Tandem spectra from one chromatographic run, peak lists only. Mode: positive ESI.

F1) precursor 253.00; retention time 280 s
(98.9842,100)
(176.9891,73)
(174.9921,68)
(204.2321,29)
(175.9951,5)
(204.1468,5)
(129.9130,4)

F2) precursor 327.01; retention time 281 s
(251.0000,100)
(174.9921,32)
(133.0860,11)
(98.9843,8)
(204.2332,5)
(239.1489,5)
(177.1119,4)
(221.1384,4)

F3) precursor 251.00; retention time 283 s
(174.9921,100)
(98.9843,77)
(204.2342,17)

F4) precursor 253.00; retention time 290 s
(98.9843,100)
(174.9921,62)
(176.9891,57)
(204.2359,26)
(199.0909,5)
(175.9948,5)
(246.8501,5)

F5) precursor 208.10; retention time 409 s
(162.0912,100)
(166.0860,92)
(120.0808,53)
(190.0860,47)

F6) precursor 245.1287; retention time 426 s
(217.1333,100)
(120.0807,59)
(204.2326,26)
(216.1213,17)
(218.1366,13)
(189.1117,6)
(204.1478,6)
(171.1014,5)
(199.0696,4)

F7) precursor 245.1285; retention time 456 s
(217.1332,100)
(120.0807,71)
(70.0652,5)
(200.1068,4)
(131.0492,4)

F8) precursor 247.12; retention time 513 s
(229.1069,100)
(204.2379,27)
(127.0389,21)
(199.1119,6)
(204.1540,5)
(69.0333,5)

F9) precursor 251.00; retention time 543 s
(174.9923,100)
(98.9844,69)
(204.2377,17)

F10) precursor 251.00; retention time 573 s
(174.9922,100)
(98.9843,76)
(204.2385,18)
(204.1541,5)

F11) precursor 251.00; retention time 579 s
(174.9920,100)
(98.9842,79)
(204.2358,19)

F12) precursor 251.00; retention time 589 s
(174.9921,100)
(98.9843,79)
(204.2355,17)

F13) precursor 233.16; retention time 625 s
(188.1433,100)
(120.0808,81)
(204.2364,16)
(86.0965,4)

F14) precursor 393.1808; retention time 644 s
(245.1283,100)
(246.1317,14)
(347.1752,12)
(149.0234,9)
(150.0268,5)
(302.1257,5)

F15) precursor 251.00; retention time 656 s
(174.9921,100)
(98.9842,75)
(204.2373,18)

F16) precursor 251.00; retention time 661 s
(174.9920,100)
(98.9842,81)
(204.2356,19)

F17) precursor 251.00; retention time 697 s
(174.9919,100)
(98.9842,68)
(204.2340,20)

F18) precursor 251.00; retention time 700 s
(174.9922,100)
(98.9843,76)
(204.2363,18)

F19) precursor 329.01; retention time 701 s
(252.9970,100)
(251.0000,52)
(174.9921,33)
(176.9891,15)
(98.9843,13)
(273.8181,10)
(204.2380,8)
(252.0029,6)

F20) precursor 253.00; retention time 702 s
(98.9842,100)
(174.9920,62)
(176.9891,54)
(204.2370,33)
(199.0913,6)
(204.2472,5)
(204.1522,5)
(236.2012,5)
(132.8967,4)
(139.9884,4)
(67.9594,4)
(184.9219,4)

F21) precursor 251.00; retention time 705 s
(174.9922,100)
(98.9843,84)
(204.2357,21)

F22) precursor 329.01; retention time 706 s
(252.9970,100)
(251.0000,49)
(174.9921,32)
(176.9892,14)
(98.9843,13)
(273.8182,10)
(204.2363,8)
(252.0032,7)

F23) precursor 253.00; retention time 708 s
(98.9844,100)
(174.9924,72)
(176.9893,69)
(204.2386,33)
(204.1545,8)
(192.0414,6)
(116.0432,6)
(199.0964,5)
(175.9955,5)
(138.0324,5)
(209.9106,5)
(246.3055,4)
(130.9780,4)
(120.8779,4)
(182.1228,4)

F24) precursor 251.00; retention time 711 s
(174.9921,100)
(98.9843,73)
(204.2391,19)

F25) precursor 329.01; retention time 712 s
(252.9969,100)
(251.0000,55)
(174.9920,33)
(176.9891,17)
(98.9842,13)
(273.8180,12)
(252.0035,9)
(204.2398,9)

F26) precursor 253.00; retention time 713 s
(98.9843,100)
(176.9892,68)
(174.9922,66)
(204.2380,38)
(199.0943,6)
(185.9029,5)
(87.1177,5)
(173.0730,5)
(125.0779,4)
(99.0551,4)
(142.1078,4)
(62.9080,4)
(156.1511,4)
(72.0230,4)
(209.1180,4)

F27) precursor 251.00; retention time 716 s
(174.9923,100)
(98.9844,71)
(204.2391,18)

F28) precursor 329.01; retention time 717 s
(252.9970,100)
(251.0000,57)
(174.9921,35)
(176.9892,15)
(98.9843,15)
(273.8178,10)
(252.0035,10)
(204.2371,9)

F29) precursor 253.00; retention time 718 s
(98.9843,100)
(176.9890,63)
(174.9921,63)
(204.2378,33)
(230.2801,5)
(228.2459,5)
(142.9504,5)
(181.1798,4)
(180.9425,4)
(77.8881,4)

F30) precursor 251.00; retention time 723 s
(174.9921,100)
(98.9843,71)
(204.2364,18)

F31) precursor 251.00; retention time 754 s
(174.9921,100)
(98.9843,73)
(204.2387,20)
(204.1535,5)

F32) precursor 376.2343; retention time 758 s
(136.0617,100)
(273.8178,19)
(204.2409,14)

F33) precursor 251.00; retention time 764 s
(174.9921,100)
(98.9842,72)
(204.2402,19)

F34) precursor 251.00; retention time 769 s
(174.9921,100)
(98.9843,75)
(204.2398,20)

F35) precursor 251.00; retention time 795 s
(174.9922,100)
(98.9843,68)
(204.2385,19)

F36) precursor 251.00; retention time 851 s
(174.9920,100)
(98.9842,74)
(204.2370,22)
(204.1523,4)
(199.0813,4)

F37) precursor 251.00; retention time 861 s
(174.9920,100)
(98.9842,76)
(204.2374,21)
(204.1529,5)

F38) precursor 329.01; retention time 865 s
(252.9969,100)
(250.9999,53)
(174.9921,31)
(176.9890,17)
(98.9842,14)
(273.8179,12)
(204.2380,9)
(252.0031,8)

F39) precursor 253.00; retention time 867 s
(98.9842,100)
(176.9892,66)
(174.9921,62)
(204.2360,37)
(204.1518,9)
(163.8318,5)
(199.0782,5)
(101.1391,5)
(153.9276,5)
(176.1057,4)
(227.0057,4)
(135.8271,4)
(71.9536,4)

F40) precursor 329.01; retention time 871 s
(252.9967,100)
(250.9997,56)
(174.9920,32)
(176.9890,16)
(98.9841,13)
(273.8179,12)
(204.2375,9)
(252.0030,8)

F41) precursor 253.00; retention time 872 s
(98.9843,100)
(176.9891,66)
(174.9922,66)
(204.2336,38)
(204.1493,7)
(175.9948,6)
(111.9664,5)
(127.1331,5)
(224.8672,5)
(137.9785,5)
(236.2506,5)
(173.9132,5)
(85.9254,4)
(61.8895,4)
(77.9883,4)
(98.1097,4)
(148.8197,4)

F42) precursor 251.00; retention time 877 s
(174.9921,100)
(98.9842,74)
(204.2349,21)

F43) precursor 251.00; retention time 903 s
(174.9920,100)
(98.9842,70)
(204.2406,22)
(204.1545,4)
(199.0782,4)

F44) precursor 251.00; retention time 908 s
(174.9922,100)
(98.9843,73)
(204.2410,22)

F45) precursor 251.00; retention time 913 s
(174.9921,100)
(98.9843,70)
(204.2393,21)

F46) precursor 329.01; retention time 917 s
(252.9968,100)
(250.9999,56)
(174.9920,33)
(176.9890,17)
(273.8180,12)
(98.9842,11)
(204.2394,10)
(252.0029,5)
(293.2106,5)
(311.2216,4)

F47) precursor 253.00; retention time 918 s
(98.9843,100)
(176.9892,66)
(174.9921,64)
(204.2414,43)
(204.1575,9)
(199.0758,6)
(86.9885,6)
(158.8417,5)
(86.0376,5)
(250.9866,5)
(140.8156,5)
(167.1394,4)
(61.9212,4)

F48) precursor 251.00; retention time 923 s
(174.9921,100)
(98.9843,70)
(204.2386,21)
(204.1536,5)
(199.0819,4)

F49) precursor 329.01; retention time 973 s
(252.9971,100)
(251.0001,52)
(174.9922,32)
(176.9892,17)
(273.8181,13)
(98.9843,13)
(204.2334,11)
(252.0035,8)
(266.2474,4)

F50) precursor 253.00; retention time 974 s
(98.9842,100)
(176.9890,61)
(174.9921,52)
(204.2335,37)
(204.1488,7)
(187.1709,5)
(183.0141,5)
(100.0360,5)
(193.1667,5)
(109.0933,5)
(71.9720,4)

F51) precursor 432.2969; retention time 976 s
(136.0619,100)
(414.2862,59)
(279.2320,13)
(273.8181,8)
(204.2345,7)

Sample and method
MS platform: LTQ Orbitrap
Preparation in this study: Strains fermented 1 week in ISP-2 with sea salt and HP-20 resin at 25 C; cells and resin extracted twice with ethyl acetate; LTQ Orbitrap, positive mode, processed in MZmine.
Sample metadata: method: LTQ Orbitrap positive mode; run type: medium control; medium: ISP-2 broth with sea salt
Dataset: Using molecular networking for microbial secondary metabolite bioprocessing
Keywords: Actinomycetes, Bacillus
